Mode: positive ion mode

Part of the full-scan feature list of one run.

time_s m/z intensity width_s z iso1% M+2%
44 670.816 3.3e2 4 - - -
44 638.859 3.1e2 3 - - -
44 224.989 2.8e2 4 - - -
44 655.841 2.8e2 4 - - -
44 427.892 2.4e2 4 - - -
44 199.942 2.4e2 4 - - -
44 384.917 2.1e2 3 - - -
44 216.950 2.0e2 4 - - -
44 201.975 2.0e2 4 - - -
44 200.937 1.9e2 3 - - -
44 658.826 1.8e2 3 1 48 -
44 268.946 1.4e2 3 - - -
44 182.961 4.2e2 4 - - -
44 183.965 1.4e2 5 - - -
45 131.126 4.8e2 6 - - -
45 114.100 4.3e2 3 - - -
46 320.859 1.1e3 2 - - -
46 336.838 6.7e2 2 - - -
47 488.775 3.7e2 2 - - -
47 290.840 3.1e3 3 - - -
47 542.712 2.0e3 2 1 9 -
47 458.755 1.4e3 2 - - -
47 292.842 1.1e3 3 - - -
47 122.922 1.0e3 3 - - -
47 460.754 7.0e2 2 - - -
47 208.884 6.1e2 3 - - -
47 626.673 3.8e2 2 - - -
47 374.801 2.5e2 2 - - -
47 462.755 1.7e2 2 - - -
48 124.923 2.3e2 3 - - -
48 251.026 1.3e3 2 - - -
48 418.943 4.1e2 2 - - -
48 334.986 3.1e2 2 - - -
49 253.027 2.5e2 2 - - -
49 392.987 1.2e3 2 - - -
49 213.071 9.6e2 3 - - -
49 196.048 1.7e2 2 - - -
50 321.182 6.1e2 2 - - -
50 176.122 4.1e2 2 - - -
50 167.023 2.4e2 2 - - -
50 187.031 2.0e2 2 - - -
50 186.035 1.9e2 2 - - -
50 507.951 1.8e2 2 - - -
50 147.067 9.9e2 3 - - -
50 130.037 8.0e2 3 - - -
50 331.095 6.7e2 2 - - -
50 323.934 6.0e2 2 - - -
50 130.380 4.2e2 2 - - -
50 131.056 2.0e2 4 - - -
50 369.049 1.7e2 2 - - -
50 139.916 1.6e2 2 - - -
52 214.056 2.5e2 2 - - -
52 159.076 2.7e2 3 - - -
52 176.104 2.3e2 3 - - -
55 516.993 1.5e2 3 - - -
55 383.070 4.6e2 4 - - -
55 458.172 3.1e2 2 - - -
55 276.114 2.6e2 3 - - -
55 117.073 1.5e2 2 - - -
56 147.073 9.0e2 6 - - -
56 382.073 5.9e2 4 - - -
56 543.113 5.7e2 4 1 23 16
56 244.088 5.7e2 2 - - -
56 723.169 5.5e2 3 1 25 -
56 489.178 4.8e2 3 - - -
56 490.165 3.8e2 3 - - -
56 325.106 3.4e2 3 - - -
56 1065.269 3.2e2 2 - - -
56 478.144 2.9e2 2 - - -
56 263.084 2.2e2 5 - - -
56 127.039 2.2e2 3 - - -
56 133.061 1.8e2 4 - - -
56 783.191 1.7e2 2 - - -
56 739.135 1.7e2 2 - - -
56 343.116 1.5e2 2 - - -
56 145.050 1.4e2 2 - - -
56 664.094 3.1e2 3 - - -
56 475.161 2.2e2 3 - - -
56 263.014 1.9e2 8 - - -
56 119.016 1.8e2 3 - - -
56 436.127 1.6e2 3 - - -
57 383.073 3.9e2 5 - - -
59 118.085 1.6e2 5 1 6 -
78 118.085 2.5e2 3 1 11 -
87 310.084 3.1e2 8 1 18 -
88 308.072 2.0e3 7 - - -
88 309.089 5.4e2 8 - - -
88 179.047 3.5e2 7 1 7 -
91 141.959 1.4e2 70 - - -
96 332.991 2.0e2 11 - - -
97 318.034 1.6e2 9 1 20 13
97 118.031 3.5e2 9 - - -
97 280.080 1.6e2 8 - - -
98 333.998 1.5e2 12 - - -
110 332.123 1.2e3 3 1 21 5
113 182.078 2.7e2 3 1 13 -
113 165.054 1.8e2 4 - - -
113 307.074 1.7e2 4 2 32 -
115 332.126 1.8e2 3 - - -
118 265.083 2.5e2 3 1 14 -
118 132.099 3.7e2 3 - - -
120 121.064 2.1e2 4 1 17 -
122 147.047 2.0e2 3 - - -
123 132.099 4.4e2 3 - - -
130 158.961 1.5e2 30 - - -
130 180.086 2.1e2 3 - - -
131 124.038 4.8e2 3 - - -
131 286.084 1.6e2 4 - - -
132 427.966 1.9e2 7 - - -
133 1094.078 3.1e2 5 1 49 56
134 294.094 1.9e3 4 1 15 8
134 667.127 1.8e3 4 1 29 20
134 132.041 1.7e3 4 - - -
134 374.048 6.2e2 4 1 18 13
134 747.080 4.9e2 3 1 28 24
134 1040.160 3.3e2 3 1 41 39
134 133.051 2.4e2 5 - - -
134 315.995 1.7e2 5 1 20 -
134 960.208 1.6e2 3 1 49 47
134 134.044 2.0e2 4 - - -
134 132.328 1.6e2 3 - - -
134 689.088 1.4e2 4 1 32 -
135 691.086 1.6e2 6 - - -
137 347.006 2.2e2 7 - - -
137 348.012 1.5e2 6 1 32 -
138 538.112 3.4e2 3 1 24 -
140 178.124 1.5e2 3 - - -
142 146.060 2.0e2 3 - - -
143 226.067 5.0e2 4 - - -
144 209.043 1.7e2 3 - - -
145 210.073 1.9e2 2 - - -
146 360.122 1.5e2 4 - - -
148 391.078 1.6e2 3 - - -
151 127.039 1.7e2 3 - - -
153 240.046 4.0e2 3 - - -
153 454.159 1.6e2 3 - - -
154 167.091 2.1e2 3 - - -
159 710.185 1.6e2 3 1 36 -
160 429.119 1.5e2 3 - - -
162 220.115 2.1e2 3 - - -
164 125.022 1.7e2 3 1 8 -
169 534.007 1.8e2 3 1 22 21
169 238.090 4.4e2 3 1 15 14
169 188.109 3.0e2 3 - - -
174 193.143 1.7e2 3 - - -
176 437.143 2.9e2 4 - - -
187 392.137 5.5e2 3 1 23 10
193 188.067 5.5e2 2 - - -
193 205.095 2.7e2 3 1 12 -
197 158.961 1.8e2 63 - - -
200 548.021 3.8e2 4 - - -
200 414.144 2.8e3 3 - - -
200 907.236 1.2e3 2 1 43 -
200 415.156 8.7e2 3 - - -
200 862.189 7.3e2 2 1 37 28
200 416.151 5.2e2 3 - - -
200 253.109 5.0e2 3 - - -
200 381.130 4.6e2 3 1 19 -
200 987.189 4.0e2 2 - - -
200 254.105 3.5e2 3 - - -
200 184.114 2.4e2 3 - - -
200 1040.098 2.2e2 3 - - -
200 203.128 1.9e2 3 - - -
200 1042.107 1.6e2 2 - - -
201 207.056 5.2e2 3 1 14 -
201 494.103 2.9e2 4 - - -
201 369.102 2.8e2 4 - - -
201 467.057 2.4e2 4 - - -
201 130.064 1.7e2 4 1 12 -
209 249.083 1.7e2 2 - - -
217 277.160 3.6e2 3 1 22 -
222 410.096 3.1e2 3 1 20 -
224 741.195 2.1e3 3 1 37 11
224 595.144 5.0e2 3 1 29 8
224 433.098 3.4e2 3 1 27 -
225 364.114 1.8e2 3 - - -
229 795.198 3.1e2 4 1 38 -
229 440.028 3.0e2 4 - - -
229 425.072 1.5e2 4 - - -
229 225.068 1.5e3 2 - - -
229 664.086 5.0e2 3 - - -
229 208.070 4.5e2 2 - - -
229 635.132 4.2e2 4 1 34 -
229 404.144 4.0e2 3 1 20 -
229 607.120 3.8e2 3 2 55 -
229 790.245 3.8e2 3 1 43 -
229 665.090 3.6e2 3 - - -
229 827.135 3.3e2 3 1 37 -
229 226.078 3.1e2 3 1 19 -
229 826.130 2.6e2 3 - - -
229 800.172 2.2e2 2 2 73 -
229 224.066 1.9e2 5 - - -
229 411.077 1.8e2 5 - - -
229 549.166 1.7e2 3 - - -
229 369.108 1.6e2 3 1 20 -
229 409.100 1.5e2 4 1 21 -
229 175.039 1.5e2 4 - - -
230 386.111 3.2e2 4 - - -
230 441.036 2.7e2 4 1 24 -
231 532.976 2.2e2 3 - - -
